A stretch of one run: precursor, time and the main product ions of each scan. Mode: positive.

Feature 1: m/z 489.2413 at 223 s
mz,intensity
489.2409,999
486.2924,11
431.2227,29
430.2212,143
429.2192,661
371.2019,14
370.1976,96
369.1948,446
271.1171,11
209.1149,15
201.1054,14
183.0912,14
173.1084,13
173.0733,11
169.0767,13
157.0759,14
141.0449,11
131.0549,15

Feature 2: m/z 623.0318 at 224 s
mz,intensity
623.0316,999
559.0173,37
558.0151,285
541.0057,93
540.0030,816
477.9848,309
475.9886,187
457.9781,56
455.9827,158
415.9651,108
413.9696,117
393.9614,192
373.9553,41
353.9454,39
351.9495,60
331.9423,104
290.9139,37
289.9289,65

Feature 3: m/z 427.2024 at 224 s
mz,intensity
427.2030,999
375.1746,6
373.1521,8
371.2118,8
369.1889,21
368.1836,106
367.1781,591
313.1647,7
267.1587,8
225.1098,11
197.1087,6
181.0775,11
169.0787,7
161.1081,6
159.0892,6
159.0576,7
149.0707,8
143.0591,14

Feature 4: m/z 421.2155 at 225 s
mz,intensity
343.1814,444
329.1627,389
311.1508,849
301.1667,397
283.1540,999
267.1595,287
265.1436,304
255.1568,262
243.0832,319
241.1036,291
225.0707,258
215.0857,331
203.0872,512
195.0959,293
169.0757,258
161.0714,299
159.0562,276
157.0754,254

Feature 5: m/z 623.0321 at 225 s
mz,intensity
623.0317,999
558.0154,272
541.0049,96
540.0038,929
477.9851,332
475.9900,206
457.9800,53
455.9810,170
415.9655,132
413.9693,127
395.9590,39
393.9628,205
353.9442,45
351.9497,92
333.9385,39
331.9428,114
289.9286,58
287.9327,38

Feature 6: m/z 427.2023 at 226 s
mz,intensity
427.2029,999
385.1892,7
371.2067,20
369.1872,38
368.1799,135
367.1784,578
339.1584,7
337.1638,9
313.1709,8
295.1610,8
286.1399,7
225.1085,8
191.1243,8
187.0868,7
171.0927,11
169.0783,9
161.1066,7
119.0539,10

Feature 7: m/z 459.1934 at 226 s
mz,intensity
459.1941,47
457.2138,418
429.1699,29
428.1698,252
427.1657,999
414.1929,29
399.1706,84
398.1961,39
397.1906,115
384.1447,39
383.1720,49
368.1439,49
367.1424,335
355.1769,47
341.1194,29
325.1297,95
261.0928,32
203.0465,42

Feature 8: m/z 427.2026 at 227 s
mz,intensity
427.2021,999
372.2171,8
371.2089,73
369.1892,23
368.1819,118
367.1782,614
250.9219,7
239.1257,9
225.1085,8
209.1094,9
201.0696,8
189.0264,7
184.1087,8
183.0585,8
171.0919,18
167.0597,11
159.0535,12
143.0588,11

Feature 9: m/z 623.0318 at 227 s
mz,intensity
623.0322,999
558.0150,265
541.0057,86
540.0040,838
477.9848,308
475.9896,168
457.9796,44
455.9827,165
415.9654,108
413.9698,112
393.9637,163
351.9511,59
333.9384,36
331.9419,81
289.9285,58
269.9216,39

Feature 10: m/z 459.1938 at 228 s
mz,intensity
457.2167,260
442.2200,66
441.2159,141
429.1691,73
428.1672,269
427.1680,999
415.2330,57
399.1685,181
397.1897,91
390.1979,53
389.1861,173
383.1749,89
368.1479,119
367.1425,338
355.1786,104
341.1286,77
325.1284,114
131.0551,62

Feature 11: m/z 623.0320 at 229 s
mz,intensity
623.0322,999
558.0153,240
541.0058,113
540.0040,851
478.9859,38
477.9857,300
475.9896,184
457.9755,54
455.9828,176
415.9669,127
413.9700,120
393.9628,210
351.9491,65
331.9426,104
329.9474,37
291.9248,43
290.9140,40
289.9298,57

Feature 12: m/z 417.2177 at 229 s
mz,intensity
417.2177,999
415.2035,11
359.2002,5
358.1968,48
357.1928,209
283.1545,5
169.0757,10
151.0483,5
147.0522,7
119.0572,6

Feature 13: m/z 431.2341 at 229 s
mz,intensity
431.2346,999
429.2202,312
428.2021,118
389.2165,42
373.1182,63
372.2150,145
371.2088,663
371.1468,50
369.1874,110
368.1817,136
353.0975,53
188.9313,43
162.8946,90
159.0911,69
151.0473,50
147.0894,52
132.9937,41
105.0355,74

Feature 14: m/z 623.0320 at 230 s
mz,intensity
623.0314,999
558.0157,294
541.0067,99
540.0033,873
477.9854,313
475.9891,186
457.9774,48
455.9818,158
415.9652,116
413.9698,135
395.9590,40
393.9622,184
353.9448,38
351.9493,70
331.9419,119
291.9255,38
289.9295,50
269.9218,39

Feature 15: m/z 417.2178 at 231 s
mz,intensity
417.2169,999
415.2021,39
371.1696,9
358.1941,60
357.1938,259
355.1857,12
355.1414,12
329.1609,13
311.1511,10
253.1425,10
223.0431,9
189.1062,9
187.0937,10
147.0526,12
145.0754,9
135.0513,14
133.0746,11
119.0551,17

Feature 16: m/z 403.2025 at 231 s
mz,intensity
403.2020,999
401.2227,192
371.1742,339
331.1797,278
313.1668,270
311.1526,241
285.1697,656
267.1547,171
243.1555,246
217.1007,161
203.0841,165
197.1093,160
187.0908,164
183.0924,281
171.0931,162
161.0700,171
159.0901,172
157.0743,187

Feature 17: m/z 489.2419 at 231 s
mz,intensity
489.2412,999
451.1948,9
431.2219,35
430.2211,203
429.2187,595
409.1879,8
371.2008,9
370.1992,65
369.1935,241
351.1808,9
331.1385,13
315.1867,8
271.1147,9
269.1757,8
213.1093,8
183.0940,30
169.0764,10
155.0629,8

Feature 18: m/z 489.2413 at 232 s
mz,intensity
489.2407,999
451.2084,12
431.2347,40
430.2213,212
429.2175,704
403.1816,10
370.1996,79
369.1939,336
331.1421,13
269.1778,15
221.0536,10
211.0925,12
183.0941,29
147.0907,10
145.0736,10
143.0594,11
131.0570,20
129.0432,10

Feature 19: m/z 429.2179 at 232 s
mz,intensity
429.2172,999
427.2038,432
372.2155,16
371.2097,154
370.2064,21
369.1973,49
368.1824,22
367.1774,229
269.1809,22
189.0660,16
187.0896,16
181.0779,17
173.1085,16
157.0772,22
151.0493,61
145.0768,29
119.0542,17
105.0361,16

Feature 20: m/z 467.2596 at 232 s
mz,intensity
429.2172,609
315.1848,195
298.1714,99
297.1709,248
270.1772,151
269.1751,378
251.1634,152
243.1203,114
211.0920,302
201.1072,104
189.1062,94
184.0976,263
183.0937,999
181.0782,191
169.0757,186
159.0919,102
143.0570,105
141.0436,110

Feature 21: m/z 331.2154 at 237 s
mz,intensity
271.1912,999
253.1773,912
211.1288,505
197.1114,921
185.1098,606
183.0935,605
171.0932,720
159.0910,637
157.0751,757
155.0604,465
145.0736,799
143.0586,691
133.0737,657
131.0566,799
121.0709,530
119.0547,690
105.0377,479
93.0360,758

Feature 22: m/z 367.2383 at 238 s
mz,intensity
317.1983,526
300.1899,153
299.1872,999
281.1759,174
271.1902,239
257.1365,150
253.1777,165
221.1340,394
217.1028,203
215.1236,544
189.1056,202
173.0725,143
163.0875,180
161.0708,196
159.0913,142
149.0695,333
145.0745,156
133.0724,205

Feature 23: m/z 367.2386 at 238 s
mz,intensity
317.1986,548
300.1894,176
299.1871,999
281.1758,209
271.1904,283
257.1375,194
221.1343,428
217.1024,285
215.1233,616
213.1080,175
201.1065,173
189.1047,230
161.0711,241
149.0698,408
133.0730,235
121.0714,190
119.0549,186
107.0532,174

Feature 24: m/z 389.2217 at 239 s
mz,intensity
389.2207,999
387.2062,153
295.1546,77
285.1714,144
267.1588,71
257.1739,86
239.1628,103
197.1102,81
185.1109,80
183.0934,88
171.0926,97
169.0777,92
149.0698,86
145.0753,61
143.0581,109
133.0710,69
131.0575,63
119.0546,97

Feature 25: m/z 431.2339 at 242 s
mz,intensity
431.2346,999
429.2773,126
429.2143,306
428.2033,187
414.2169,41
413.2225,38
389.2190,115
372.2109,48
371.2100,383
369.1935,101
368.1801,78
263.1469,39
215.1583,38
173.1081,38
171.0930,46
165.0683,50
135.0887,35
121.0691,37

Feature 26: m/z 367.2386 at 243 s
mz,intensity
317.1979,319
299.1864,999
271.1890,384
253.1782,326
217.1035,356
215.1233,770
197.1106,388
189.1056,476
173.1097,418
171.0925,318
161.0698,334
149.0702,552
147.0898,358
145.0736,382
133.0720,437
131.0577,310
119.0549,305
105.0373,345

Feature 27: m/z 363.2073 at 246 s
mz,intensity
285.1701,621
267.1565,606
257.1736,999
239.1622,926
197.1107,584
185.1090,799
183.0939,844
173.1096,532
171.0934,522
169.0784,694
159.0913,620
149.0697,820
145.0742,693
143.0575,567
135.0525,561
133.0725,495
131.0569,543
105.0375,597

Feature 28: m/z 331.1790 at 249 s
mz,intensity
257.1755,655
239.1618,597
201.1064,526
197.1113,810
185.1100,851
183.0938,734
173.1081,543
171.0923,540
169.0765,731
159.0915,573
157.0761,945
155.0593,694
149.0696,778
145.0747,977
143.0579,999
131.0560,700
119.0551,647
105.0375,501

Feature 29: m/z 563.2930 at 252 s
mz,intensity
420.1696,80
419.1676,327
401.1560,118
383.1833,120
382.6829,554
382.1815,999
375.1756,74
373.1755,150
367.1697,118
366.6694,465
366.1674,965
361.1588,74
357.1616,92
350.6550,205
350.1531,463
344.1711,81
343.1487,75
241.1781,69

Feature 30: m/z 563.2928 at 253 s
mz,intensity
420.1707,111
419.1667,363
401.1571,140
383.1872,117
382.6837,362
382.1812,888
375.1773,90
373.1740,160
367.1700,149
366.6700,392
366.1675,999
361.1580,169
357.1597,81
350.6554,201
350.1537,428
343.1464,152
325.1372,87
285.1691,102

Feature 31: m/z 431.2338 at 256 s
mz,intensity
431.2336,999
429.2157,22
373.2189,17
372.2135,110
371.2108,415
369.1942,15
133.0722,5

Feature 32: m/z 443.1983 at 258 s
mz,intensity
443.1977,751
428.1715,32
425.1867,43
419.1649,24
401.1485,22
385.1883,85
384.1780,294
383.1739,999
339.1805,32
283.1547,26
247.0786,52
237.1463,23
206.0719,41
187.0509,53
165.0671,30
133.0733,21
111.0123,22
107.0542,28

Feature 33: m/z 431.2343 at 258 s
mz,intensity
431.2326,999
429.2196,312
428.2030,91
405.1862,60
391.1734,64
387.1770,165
373.1599,64
372.2177,122
371.2098,658
370.1958,130
369.1948,269
355.1477,73
289.0977,51
213.1090,44
161.1104,45
159.0936,60
157.0740,52
144.0574,45

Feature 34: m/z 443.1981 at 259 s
mz,intensity
443.1973,999
428.1729,124
425.1884,64
385.1902,57
384.1776,167
383.1737,661
369.1579,116
368.1516,94
365.1616,44
285.1325,42
273.1294,49
272.1233,196
247.0766,197
206.0708,237
205.0618,30
187.0502,165
111.0120,41
108.0215,28

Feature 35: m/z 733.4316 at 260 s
mz,intensity
387.2024,31
386.1940,116
385.1899,441
373.2178,40
372.2137,242
371.2102,999

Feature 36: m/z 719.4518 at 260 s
mz,intensity
717.4399,82
443.1969,33
387.2018,72
386.1934,241
385.1896,999
373.2245,50
372.2108,178
371.2099,723
370.2044,36
369.1907,23
361.2285,30
357.1922,64
356.1843,38
355.2141,75
355.1777,189
261.0946,17
217.1000,65
161.0319,23

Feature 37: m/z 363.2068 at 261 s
mz,intensity
313.1666,655
285.1703,699
267.1585,723
257.1736,875
239.1620,723
197.1105,624
187.0895,539
185.1098,788
183.0943,766
173.1085,550
171.0922,574
169.0771,596
159.0910,716
157.0754,517
149.0695,999
145.0740,591
143.0582,774
133.0726,542

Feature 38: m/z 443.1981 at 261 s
mz,intensity
443.1979,999
428.1730,35
425.1834,24
386.1929,18
385.1889,98
384.1764,68
383.1744,267
370.1643,22
369.1546,40
368.1499,26
365.1624,19
361.1588,18
273.1263,21
272.1237,52
247.0777,70
206.0711,85
187.0509,66
111.0127,17

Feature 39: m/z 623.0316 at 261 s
mz,intensity
623.0318,999
558.0150,247
541.0062,95
540.0038,813
477.9839,298
475.9887,173
457.9782,53
455.9821,143
415.9660,107
413.9701,117
393.9631,160
351.9509,57
331.9419,88
289.9284,58
269.9210,38

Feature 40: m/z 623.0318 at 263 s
mz,intensity
623.0315,999
558.0146,241
541.0050,84
540.0037,760
477.9853,307
475.9883,143
457.9772,43
455.9824,133
415.9657,86
413.9701,95
393.9633,133
353.9481,43
351.9492,49
331.9431,76
289.9293,38

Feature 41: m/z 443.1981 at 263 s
mz,intensity
443.1985,999
441.2523,48
428.1671,49
387.2061,342
386.1929,50
385.1897,518
384.1749,181
383.1753,802
352.1520,49
341.1937,122
281.1710,48
272.1224,87
263.1614,44
227.1226,49
217.0661,51
206.0695,80
177.1020,43
159.0908,66

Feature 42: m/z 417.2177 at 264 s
mz,intensity
417.2179,999
415.2013,117
399.2066,10
385.1893,6
135.0522,10
119.0555,41

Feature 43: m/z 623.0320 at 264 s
mz,intensity
623.0317,999
558.0146,260
541.0076,103
540.0038,814
478.9810,39
477.9841,354
475.9888,187
457.9788,47
455.9818,159
415.9654,115
413.9706,124
393.9616,200
373.9517,37
353.9474,41
351.9492,72
331.9429,92
289.9283,55
269.9217,37

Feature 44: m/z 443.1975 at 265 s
mz,intensity
443.1974,999
441.1866,168
387.2046,99
386.1918,75
385.1887,458
384.1772,87
383.1724,561
341.1921,104
341.1573,44
283.1504,45
273.1265,72
272.1262,52
257.1759,49
247.0782,80
237.1442,44
187.0914,44
159.0912,80
131.0583,64

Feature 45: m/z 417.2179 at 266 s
mz,intensity
417.2177,999
415.2020,44
399.2053,14
385.1899,5
135.0529,18
120.0580,14
119.0552,137
117.0408,5
107.0537,15
91.0196,6

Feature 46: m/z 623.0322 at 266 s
mz,intensity
623.0319,999
558.0146,262
541.0069,94
540.0035,787
477.9855,321
475.9877,167
457.9783,50
455.9825,151
415.9644,96
413.9704,119
393.9614,180
351.9524,67
333.9381,36
331.9427,98
289.9299,54

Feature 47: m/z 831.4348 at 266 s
mz,intensity
829.0425,15
485.2053,18
439.1949,47
438.1919,202
437.1878,775
427.2010,14
425.1845,15
419.2236,40
418.2220,251
417.2181,999
415.2070,13
371.2101,18

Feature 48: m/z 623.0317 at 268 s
mz,intensity
623.0319,999
559.0163,36
558.0150,258
541.0059,90
540.0040,832
477.9847,284
475.9898,169
457.9790,46
455.9820,165
415.9651,94
413.9706,119
393.9629,173
351.9510,60
331.9415,88
289.9305,54

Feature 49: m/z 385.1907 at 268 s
mz,intensity
385.1899,999
383.1763,12
368.1812,10
367.1823,42
357.1928,23
354.1644,10
353.1598,48
341.1975,10
325.2070,6
307.1244,5
133.0702,13
119.0537,7
115.0560,10
107.0559,5

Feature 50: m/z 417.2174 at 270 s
mz,intensity
417.2177,999
415.2003,254
387.1722,29
357.1912,24
355.1815,41
327.1518,29
322.2620,31
319.1788,24
267.1620,31
205.1379,24
203.0807,32
197.0786,24
181.0785,30
173.1125,24
151.0504,27
131.0223,24
119.0551,52
109.0686,24

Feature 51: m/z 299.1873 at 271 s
mz,intensity
299.1873,766
253.1791,663
197.1114,567
185.1094,574
183.0946,906
173.0726,673
169.0778,910
159.0921,775
157.0750,679
155.0590,722
147.0896,527
145.0744,999
143.0584,870
133.0723,734
131.0560,849
129.0403,574
119.0553,528
105.0376,797

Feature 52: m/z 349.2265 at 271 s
mz,intensity
299.1866,451
271.1908,636
253.1777,999
211.1277,506
197.1110,740
183.0931,755
173.1085,532
171.0930,720
169.0772,579
159.0916,762
157.0751,639
155.0600,583
145.0745,881
143.0580,664
133.0728,632
131.0564,687
129.0409,438
119.0550,526

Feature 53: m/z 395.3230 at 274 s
mz,intensity
395.3183,38
338.1680,140
337.1669,999
187.0486,49
183.0938,51
181.0789,27
173.0728,35
169.0777,46
159.0917,47
157.0764,58
155.0599,25
151.0479,55
147.0881,35
145.0741,34
133.0719,43
131.0571,25
105.0357,26
95.0533,26

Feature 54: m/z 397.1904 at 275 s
mz,intensity
397.1904,554
355.1769,15
339.1716,27
338.1699,151
337.1665,999
241.1785,19
187.0525,21
183.0952,18
181.0773,16
169.0786,19
157.0756,29
155.0603,20
151.0485,31
149.0689,16
131.0595,18
119.0553,24
107.0529,19
105.0386,24

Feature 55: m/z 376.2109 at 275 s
mz,intensity
269.1742,739
251.1622,621
241.1777,596
209.1118,763
195.0938,895
185.1098,835
183.0940,610
181.0773,739
173.0713,588
171.0928,661
169.0774,884
159.0906,541
157.0751,652
155.0596,606
145.0740,999
143.0575,805
133.0715,676
131.0580,752

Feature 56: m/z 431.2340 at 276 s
mz,intensity
431.2350,919
429.2178,999
405.1939,157
391.1718,288
387.1741,301
373.1592,395
372.2146,279
371.2090,880
369.1949,787
355.1480,216
317.1301,215
303.1129,286
273.0860,149
215.1231,143
211.0420,143
157.0747,148
121.0719,150
119.0546,152

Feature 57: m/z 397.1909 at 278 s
mz,intensity
397.1888,403
339.1799,44
338.1668,65
337.1664,403
282.2660,33
215.1604,52
173.1106,35
168.0791,48
159.0915,42
152.0542,33
151.0491,999
149.1049,46
145.0728,35
131.0582,42
119.0549,46
119.0175,70
107.0548,32
93.0369,59

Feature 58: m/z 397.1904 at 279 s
mz,intensity
397.1906,928
339.1815,78
338.1697,187
337.1668,999
300.2792,37
201.1045,28
185.1083,33
171.0939,40
168.0725,28
157.0744,43
155.0601,29
151.0495,396
145.0741,42
133.0719,27
131.0565,40
107.0545,43
93.0348,35
91.0202,33

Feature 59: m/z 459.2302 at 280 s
mz,intensity
459.2298,999
401.2132,27
400.2090,200
399.2065,692

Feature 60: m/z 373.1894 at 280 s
mz,intensity
373.1897,999
371.2094,292
209.1118,20
199.1285,14
195.0920,14
185.1074,12
181.0756,11
171.0929,12
157.0731,20
145.0759,15
143.0591,13
121.0720,13
119.0550,15
117.0397,14
107.0519,10
105.0377,18
95.0526,11
93.0363,14

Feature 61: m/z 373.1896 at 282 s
mz,intensity
373.1888,999
371.2093,276
353.2045,9
253.1748,6
251.1679,7
247.9171,8
213.1071,7
209.1088,7
197.1099,9
185.1140,6
173.1087,6
157.0748,8
147.0540,9
145.0752,6
133.0750,6
129.0417,7
119.0547,8
107.0536,10

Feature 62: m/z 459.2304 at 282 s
mz,intensity
459.2296,999
457.2539,12
457.2143,37
427.2049,12
401.2162,39
400.2090,274
399.2062,866
397.1936,18
391.1709,13
339.1811,11
313.1764,25
271.0651,14
239.1608,15
237.1457,13
197.0770,13
185.1100,13
140.0426,12
131.0563,14

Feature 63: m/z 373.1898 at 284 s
mz,intensity
373.1901,411
371.2091,999
355.9398,22
331.1393,30
253.1819,26
241.1777,27
217.1055,22
209.1126,29
199.1260,26
199.0860,23
195.0977,22
170.0813,22
147.0544,21
132.0640,21
131.0567,21
120.9425,25
119.0540,56
93.0367,30

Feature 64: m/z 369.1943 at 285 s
mz,intensity
369.1943,999
351.1821,11
187.0929,9
183.0930,5
151.0476,6
133.0739,5
131.0557,6
105.0369,9

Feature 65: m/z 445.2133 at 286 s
mz,intensity
445.2139,999
443.1952,10
413.1858,8
387.2017,7
386.1943,47
385.1898,197
383.1729,9
369.1865,9
368.1828,24
367.1780,88
354.1700,6
353.1612,15

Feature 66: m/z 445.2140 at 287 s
mz,intensity
445.2137,999
443.1956,16
442.1827,9
427.1960,7
413.1876,13
387.1955,15
386.1922,58
385.1898,152
383.1696,13
368.1834,14
367.1795,92
356.1631,6
353.1604,11
285.1677,6
173.0739,5
159.0928,6
145.0745,7

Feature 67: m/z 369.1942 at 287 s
mz,intensity
369.1939,999
331.9436,10
331.1494,8
329.9162,9
311.9345,15
307.8524,7
299.0532,9
245.9178,10
236.9099,7
228.9590,8
195.0962,8
184.0543,8
171.0942,20
151.0862,8
145.0711,12
143.0583,9
121.0324,11
105.0370,21

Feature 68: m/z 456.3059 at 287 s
mz,intensity
456.3059,999
441.2814,37
399.2047,41
394.3130,33
393.3077,188
392.3049,796
377.3173,17
376.3077,68
322.2673,15
321.2660,41
292.2585,15
235.1835,23
207.1512,29
166.0592,18
152.0417,78
151.0840,40
137.0672,25
124.0068,18

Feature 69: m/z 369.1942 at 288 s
mz,intensity
369.1931,999
367.1770,17
355.9485,17
353.1980,16
289.9310,19
239.1208,18
211.1272,20
191.0876,17
188.0947,18
170.0803,16
169.0753,16
159.0566,17
147.0897,18
146.0787,16
145.0737,22
135.0539,17
131.0533,17
100.9381,19

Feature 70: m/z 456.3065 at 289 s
mz,intensity
456.3049,999
399.2057,185
394.3112,45
393.3065,226
392.3050,939
388.2016,34
378.2946,31
376.3152,69
355.1802,40
341.1656,36
327.1416,58
321.2645,43
235.1896,38
207.1520,56
201.1116,32
183.0935,49
152.0420,104
151.0854,64

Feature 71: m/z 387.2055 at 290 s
mz,intensity
387.2041,425
385.1917,296
370.2051,101
359.1800,89
356.1811,142
355.1765,999
327.1441,488
325.2035,99
311.1856,73
261.0951,69
257.0996,117
243.1178,69
217.0996,278
211.1276,79
203.0803,71
145.0744,69
131.0561,68
119.0540,74

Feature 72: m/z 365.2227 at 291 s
mz,intensity
299.1880,527
253.1784,788
211.1272,869
197.1108,616
187.0902,558
185.1093,638
183.0924,779
173.0744,525
171.0927,829
169.0771,696
159.0910,576
157.0752,999
145.0736,874
143.0579,782
133.0732,750
131.0561,704
129.0403,580
105.0376,563

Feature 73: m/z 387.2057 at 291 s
mz,intensity
387.2062,175
385.2227,36
385.1922,37
370.1995,68
369.1924,59
356.1805,153
355.1777,999
328.1490,74
327.1451,427
300.1575,49
261.0925,163
257.0986,114
218.1032,42
217.1006,462
215.0843,89
203.0839,38
161.0323,126
106.0071,42

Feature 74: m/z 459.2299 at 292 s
mz,intensity
459.2293,999
401.2119,27
400.2094,218
399.2060,687

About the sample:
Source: Sarcophyton glaucum
Mass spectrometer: maXis
Sample: extract: dichloromethane-methanol (1:1); material: soft coral crude extract; latitude and longitude as deposited: 6.98 N, 134.22 E; method: C18 reverse phase, ESI positive, maXis; strain: S. glaucum clade F; setting: Peleliu
Dataset: Sarcophyton coral samples from Palau
Tags: Sarcophyton, cembrane, cembranoid, terpene, diterpene, Palau
